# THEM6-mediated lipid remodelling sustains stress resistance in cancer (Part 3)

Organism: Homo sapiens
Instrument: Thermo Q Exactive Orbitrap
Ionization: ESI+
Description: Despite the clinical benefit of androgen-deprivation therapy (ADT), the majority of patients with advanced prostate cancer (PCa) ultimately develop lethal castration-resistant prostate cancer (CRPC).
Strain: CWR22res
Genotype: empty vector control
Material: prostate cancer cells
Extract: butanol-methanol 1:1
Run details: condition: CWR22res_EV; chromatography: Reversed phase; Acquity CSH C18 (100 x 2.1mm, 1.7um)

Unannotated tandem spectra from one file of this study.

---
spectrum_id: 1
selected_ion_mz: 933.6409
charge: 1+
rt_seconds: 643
mz: [95.0425, 272.0624, 332.9222, 410.0921, 458.2883, 652.5955, 776.5921, 835.6750]
intensity: [19.3, 23.7, 23.5, 21.5, 23.4, 39.3, 100.0, 90.5]

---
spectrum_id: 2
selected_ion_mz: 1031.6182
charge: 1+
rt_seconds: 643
mz: [113.8397, 243.8023, 341.2850, 421.7742, 627.2311, 681.3076, 776.5848, 835.6545]
intensity: [34.3, 36.4, 41.5, 36.4, 38.9, 39.3, 46.0, 100.0]

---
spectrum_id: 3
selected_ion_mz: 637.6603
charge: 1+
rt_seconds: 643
mz: [92.9365, 135.0430, 235.1413, 235.1647, 268.2395, 637.6583]
intensity: [7.5, 8.5, 9.4, 8.7, 9.0, 100.0]

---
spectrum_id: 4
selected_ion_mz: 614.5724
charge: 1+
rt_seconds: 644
mz: [50.0266, 54.6631, 60.4752, 71.3370, 73.6291, 76.2761, 79.3405, 80.8469, 82.6120, 91.2909, 91.2961, 113.7064, 127.5114, 128.5887, 144.0517, 150.4678, 191.0437, 234.3189]
intensity: [56.6, 54.9, 49.0, 45.3, 65.4, 57.1, 73.3, 65.1, 68.0, 88.4, 100.0, 81.5, 60.3, 60.9, 59.9, 68.6, 70.9, 76.1]

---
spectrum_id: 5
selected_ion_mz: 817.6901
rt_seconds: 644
mz: [86.0960, 184.0727, 185.0764]
intensity: [1.3, 100.0, 13.3]

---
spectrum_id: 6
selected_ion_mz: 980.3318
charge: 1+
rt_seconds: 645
mz: [90.0414, 220.0749, 281.0475, 299.0603, 326.7489, 355.0684, 359.0284, 429.0871, 435.7221, 453.3314]
intensity: [10.9, 13.2, 16.2, 30.6, 13.8, 100.0, 33.1, 42.3, 16.9, 17.1]

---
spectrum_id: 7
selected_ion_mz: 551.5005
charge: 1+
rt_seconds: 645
mz: [83.0852, 120.8785, 253.1496, 281.0372, 290.8547, 361.4092, 551.5009]
intensity: [23.6, 26.2, 28.4, 31.9, 30.4, 40.2, 100.0]

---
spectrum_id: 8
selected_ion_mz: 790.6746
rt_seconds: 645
mz: [86.0962, 184.0727, 185.0767, 186.0773]
intensity: [1.1, 100.0, 3.5, 2.1]

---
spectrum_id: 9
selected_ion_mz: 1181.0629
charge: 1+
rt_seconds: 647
mz: [243.9216, 248.8097, 313.2725, 339.2870, 362.0175, 420.1037, 551.5034, 577.5149, 759.1157, 914.4427]
intensity: [13.7, 13.4, 100.0, 50.6, 15.8, 17.2, 18.9, 75.4, 14.9, 16.2]

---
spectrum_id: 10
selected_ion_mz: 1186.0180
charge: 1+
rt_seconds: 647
mz: [185.1662, 262.8202, 462.6989, 591.4910, 617.5129, 642.2385]
intensity: [12.3, 11.9, 14.0, 27.3, 100.0, 14.0]

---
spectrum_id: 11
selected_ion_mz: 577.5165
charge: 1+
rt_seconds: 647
mz: [63.9708, 270.9933, 350.2275, 577.5107]
intensity: [37.2, 46.8, 44.5, 100.0]

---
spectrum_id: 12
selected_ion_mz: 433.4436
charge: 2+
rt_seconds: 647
mz: [64.9536, 70.8490, 73.7140, 74.7122, 79.7973, 108.7918, 110.5995, 200.1464, 220.1689, 239.1360, 262.5371, 265.5742, 268.2971, 312.2860, 341.3494, 433.4428, 576.9530, 833.0355]
intensity: [7.8, 7.8, 9.3, 8.0, 10.5, 8.9, 9.3, 8.2, 11.7, 10.1, 9.3, 11.4, 19.8, 10.2, 9.4, 100.0, 9.7, 11.3]

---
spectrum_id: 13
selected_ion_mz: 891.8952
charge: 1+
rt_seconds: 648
mz: [164.9037, 246.7486, 285.2497, 341.3515, 380.3623, 605.5925, 622.2374, 891.8875]
intensity: [21.5, 19.0, 18.9, 100.0, 23.4, 77.7, 26.2, 47.3]

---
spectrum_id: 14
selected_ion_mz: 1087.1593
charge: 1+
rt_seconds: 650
mz: [119.1010, 239.0946, 409.0009, 454.2732, 541.8722, 954.3716]
intensity: [66.0, 67.5, 66.8, 100.0, 84.0, 81.2]

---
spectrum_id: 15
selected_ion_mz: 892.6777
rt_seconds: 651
mz: [91.2951, 117.5428, 138.7309, 153.4040, 184.0730, 199.3608, 342.3542]
intensity: [14.7, 11.3, 11.9, 10.1, 100.0, 13.7, 15.2]

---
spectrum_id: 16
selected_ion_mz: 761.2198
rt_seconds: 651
mz: [58.9076, 60.0012, 63.0844, 97.9378, 146.0951, 184.0729, 325.2513, 354.8085, 419.7653, 520.7966, 576.4578]
intensity: [10.8, 10.5, 11.9, 12.9, 11.3, 100.0, 15.4, 16.5, 14.9, 13.6, 16.4]

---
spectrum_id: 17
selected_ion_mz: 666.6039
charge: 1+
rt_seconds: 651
mz: [54.3419, 91.2942, 104.5833]
intensity: [81.6, 88.7, 100.0]

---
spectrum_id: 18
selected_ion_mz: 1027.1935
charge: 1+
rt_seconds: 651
mz: [84.8710, 167.0551, 175.0828, 235.1535, 239.0940, 364.0905, 645.2488, 647.8367]
intensity: [47.0, 100.0, 63.3, 57.2, 93.3, 65.9, 71.0, 70.3]

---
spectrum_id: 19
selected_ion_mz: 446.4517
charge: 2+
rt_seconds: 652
mz: [63.5820, 67.6503, 70.2991, 91.2930, 147.4678, 170.5551, 179.4087, 185.9704, 198.0183, 268.2995, 296.8096, 314.3286, 338.3026, 339.3082, 341.3509, 428.0683, 437.4468, 437.9424, 440.2822, 446.4503, 654.1829, 687.0533]
intensity: [1.6, 1.7, 2.0, 3.2, 2.0, 2.3, 2.3, 2.1, 2.4, 11.0, 5.4, 7.0, 11.8, 2.6, 8.5, 2.5, 5.8, 6.1, 2.6, 100.0, 2.5, 2.7]

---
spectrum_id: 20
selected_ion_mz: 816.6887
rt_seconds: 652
mz: [86.0960, 184.0727, 185.0758, 186.0769]
intensity: [1.1, 100.0, 1.5, 1.0]

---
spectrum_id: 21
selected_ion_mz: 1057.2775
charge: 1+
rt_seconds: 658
mz: [84.0521, 140.1710, 355.0676, 356.0668, 758.4349, 824.2357, 884.7755]
intensity: [56.2, 72.0, 100.0, 65.2, 74.4, 71.5, 80.7]

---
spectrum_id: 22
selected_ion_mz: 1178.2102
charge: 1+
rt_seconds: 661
mz: [114.7365, 183.5431, 221.3335, 1137.8496]
intensity: [61.9, 77.2, 68.5, 100.0]

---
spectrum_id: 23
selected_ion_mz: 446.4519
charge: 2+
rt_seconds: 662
mz: [72.7343, 86.2461, 91.2911, 91.2958, 100.6147, 110.5575, 130.7849, 231.4742, 232.2435, 268.2992, 314.8297, 338.3037, 341.3524, 380.1876, 421.7492, 446.4501, 826.9579]
intensity: [5.3, 6.5, 9.2, 5.4, 5.2, 5.0, 5.6, 6.9, 5.6, 12.3, 8.1, 16.8, 12.4, 5.7, 7.0, 100.0, 6.8]

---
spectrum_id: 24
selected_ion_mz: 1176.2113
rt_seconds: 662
mz: [115.0257, 117.9604, 214.2220, 375.4348, 475.0105, 574.1580, 605.3556]
intensity: [83.0, 90.0, 85.8, 97.0, 86.4, 100.0, 98.5]

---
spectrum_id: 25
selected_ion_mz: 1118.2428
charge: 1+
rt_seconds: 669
mz: [207.9800, 276.9785, 366.4099, 403.2780]
intensity: [90.8, 100.0, 89.2, 86.2]

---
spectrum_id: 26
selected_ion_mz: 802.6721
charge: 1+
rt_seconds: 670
mz: [86.0960, 184.0727, 185.0760, 802.6660]
intensity: [1.0, 100.0, 4.1, 4.3]

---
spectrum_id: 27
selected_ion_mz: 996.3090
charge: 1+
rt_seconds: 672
mz: [114.1092, 128.8590, 299.0603, 355.0681, 371.0997, 404.4671, 706.1878]
intensity: [32.0, 23.8, 46.7, 100.0, 45.8, 32.3, 34.6]

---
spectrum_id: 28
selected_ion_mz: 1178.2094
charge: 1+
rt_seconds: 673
mz: [106.1210, 140.9287, 150.1359, 185.8684, 458.7942, 686.4559, 767.3907, 771.9360]
intensity: [72.8, 87.5, 75.0, 91.8, 98.6, 100.0, 90.6, 98.3]

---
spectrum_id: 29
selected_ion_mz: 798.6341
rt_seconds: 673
mz: [56.9286, 59.9043, 85.1020, 115.8402, 146.9812, 213.9924, 370.0867, 382.3767, 685.0860, 739.5543, 798.6252]
intensity: [24.9, 20.1, 22.7, 23.6, 52.3, 30.7, 26.5, 29.9, 33.3, 100.0, 93.9]

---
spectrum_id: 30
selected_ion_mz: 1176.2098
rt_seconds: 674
mz: [85.0374, 100.0990, 149.0434, 239.0944, 346.0329, 530.2030, 567.6292, 668.9529, 876.9532]
intensity: [55.2, 52.9, 64.8, 96.4, 63.3, 67.7, 81.5, 100.0, 80.2]
